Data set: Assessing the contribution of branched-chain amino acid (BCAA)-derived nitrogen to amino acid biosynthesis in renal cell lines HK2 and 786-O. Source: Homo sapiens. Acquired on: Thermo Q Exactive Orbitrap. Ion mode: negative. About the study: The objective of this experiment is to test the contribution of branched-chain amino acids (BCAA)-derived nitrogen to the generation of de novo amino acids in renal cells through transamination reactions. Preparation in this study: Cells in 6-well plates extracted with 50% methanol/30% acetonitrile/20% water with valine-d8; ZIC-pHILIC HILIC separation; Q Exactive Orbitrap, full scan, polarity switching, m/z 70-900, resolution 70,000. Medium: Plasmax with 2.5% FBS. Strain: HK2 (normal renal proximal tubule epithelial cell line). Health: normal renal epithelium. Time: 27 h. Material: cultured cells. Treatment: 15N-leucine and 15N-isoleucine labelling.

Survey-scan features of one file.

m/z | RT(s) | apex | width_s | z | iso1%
193.090 | 90 | 7.0e4 | 5 | - | -
291.100 | 90 | 6.8e4 | 6 | - | -
582.319 | 90 | 6.7e4 | 9 | - | -
257.139 | 90 | 6.6e4 | 18 | - | -
528.272 | 91 | 1.0e6 | 10 | 1 | 29
552.272 | 91 | 8.0e5 | 10 | 1 | 36
253.144 | 91 | 7.1e5 | 9 | 1 | 14
506.287 | 91 | 5.7e5 | 10 | 1 | 28
223.028 | 91 | 4.8e5 | 15 | - | -
554.288 | 91 | 4.6e5 | 9 | 1 | 35
597.304 | 91 | 3.5e5 | 10 | 1 | 34
240.058 | 91 | 2.6e5 | 13 | - | -
374.138 | 91 | 2.5e5 | 12 | 1 | 23
209.154 | 91 | 2.0e5 | 8 | - | -
421.240 | 91 | 1.8e5 | 8 | - | -
409.223 | 91 | 1.7e5 | 12 | - | -
362.172 | 91 | 1.7e5 | 8 | - | -
556.304 | 91 | 1.5e5 | 8 | - | -
314.103 | 91 | 1.5e5 | 9 | - | -
207.138 | 91 | 1.5e5 | 15 | - | -
530.289 | 91 | 1.3e5 | 10 | - | -
616.470 | 91 | 1.2e5 | 10 | - | -
648.424 | 91 | 1.1e5 | 6 | - | -
710.424 | 91 | 1.1e5 | 13 | - | -
328.119 | 91 | 1.1e5 | 8 | - | -
253.123 | 91 | 1.1e5 | 8 | - | -
504.272 | 91 | 1.0e5 | 9 | - | -
324.290 | 91 | 9.6e4 | 10 | - | -
291.160 | 91 | 8.7e4 | 12 | - | -
345.149 | 91 | 7.9e4 | 8 | - | -
534.319 | 91 | 7.8e4 | 8 | - | -
247.170 | 91 | 7.6e4 | 14 | - | -
151.076 | 91 | 6.9e4 | 31 | - | -
499.217 | 91 | 6.4e4 | 9 | - | -
213.149 | 91 | 6.0e4 | 12 | - | -
135.066 | 93 | 8.8e5 | 10 | - | -
431.219 | 93 | 8.6e5 | 12 | 1 | 25
411.238 | 93 | 7.1e5 | 10 | 1 | 21
221.154 | 93 | 4.0e5 | 12 | - | -
359.165 | 93 | 3.9e5 | 13 | 1 | 22
209.094 | 93 | 3.2e5 | 8 | - | -
211.133 | 93 | 3.1e5 | 12 | - | -
526.256 | 93 | 3.0e5 | 10 | 1 | 27
443.228 | 93 | 2.6e5 | 12 | 1 | 22
735.529 | 93 | 2.1e5 | 10 | 1 | 48
134.865 | 93 | 2.0e5 | 31 | - | -
425.217 | 93 | 1.9e5 | 10 | - | -
241.056 | 93 | 1.9e5 | 13 | - | -
223.133 | 93 | 1.7e5 | 24 | - | -
281.117 | 93 | 1.4e5 | 8 | - | -
459.223 | 93 | 1.4e5 | 9 | - | -
300.087 | 93 | 1.3e5 | 22 | - | -
417.225 | 93 | 1.1e5 | 13 | - | -
307.073 | 93 | 1.1e5 | 6 | - | -
599.320 | 93 | 1.1e5 | 10 | - | -
216.106 | 93 | 9.2e4 | 6 | - | -
98.813 | 93 | 7.2e4 | 9 | - | -
413.217 | 93 | 6.5e4 | 9 | - | -
736.439 | 93 | 6.2e4 | 5 | - | -
284.092 | 93 | 5.8e4 | 5 | - | -
524.277 | 94 | 5.6e5 | 10 | 1 | 31
427.233 | 94 | 4.5e5 | 10 | 1 | 29
526.293 | 94 | 3.3e5 | 9 | 1 | 31
429.079 | 94 | 3.0e5 | 12 | 1 | 32
235.133 | 94 | 2.0e5 | 12 | - | -
299.026 | 94 | 1.6e5 | 14 | - | -
610.336 | 94 | 1.3e5 | 12 | - | -
282.076 | 94 | 1.3e5 | 12 | - | -
478.257 | 94 | 1.1e5 | 12 | - | -
225.149 | 94 | 8.6e4 | 14 | - | -
464.314 | 94 | 7.0e4 | 8 | - | -
565.348 | 94 | 5.6e4 | 10 | - | -
500.277 | 95 | 7.0e5 | 10 | 1 | 29
474.233 | 95 | 6.8e5 | 14 | 1 | 26
114.936 | 95 | 2.7e5 | 102 | - | -
462.298 | 95 | 2.2e5 | 10 | 1 | 32
633.374 | 95 | 1.8e5 | 14 | 1 | 38
447.214 | 95 | 1.4e5 | 12 | - | -
480.309 | 95 | 1.3e5 | 9 | - | -
502.294 | 95 | 1.2e5 | 10 | - | -
568.361 | 95 | 7.5e4 | 8 | - | -
280.118 | 95 | 6.7e4 | 6 | - | -
628.324 | 95 | 6.0e4 | 5 | - | -
478.293 | 96 | 8.9e5 | 10 | 1 | 26
436.282 | 96 | 3.1e5 | 10 | 1 | 24
498.262 | 96 | 2.2e5 | 10 | 1 | 29
149.009 | 96 | 1.5e5 | 15 | - | -
477.167 | 96 | 1.5e5 | 15 | - | -
490.229 | 96 | 1.4e5 | 13 | - | -
540.329 | 96 | 1.2e5 | 10 | - | -
253.086 | 96 | 1.1e5 | 12 | - | -
195.078 | 96 | 8.8e4 | 5 | - | -
476.277 | 96 | 8.0e4 | 9 | - | -
198.864 | 96 | 7.5e4 | 30 | - | -
267.124 | 96 | 6.3e4 | 13 | - | -
584.355 | 96 | 6.2e4 | 5 | - | -
604.325 | 96 | 5.8e4 | 5 | - | -
582.340 | 98 | 5.5e5 | 10 | 1 | 32
242.176 | 98 | 3.9e5 | 8 | - | -
402.176 | 98 | 3.5e5 | 9 | 1 | 20
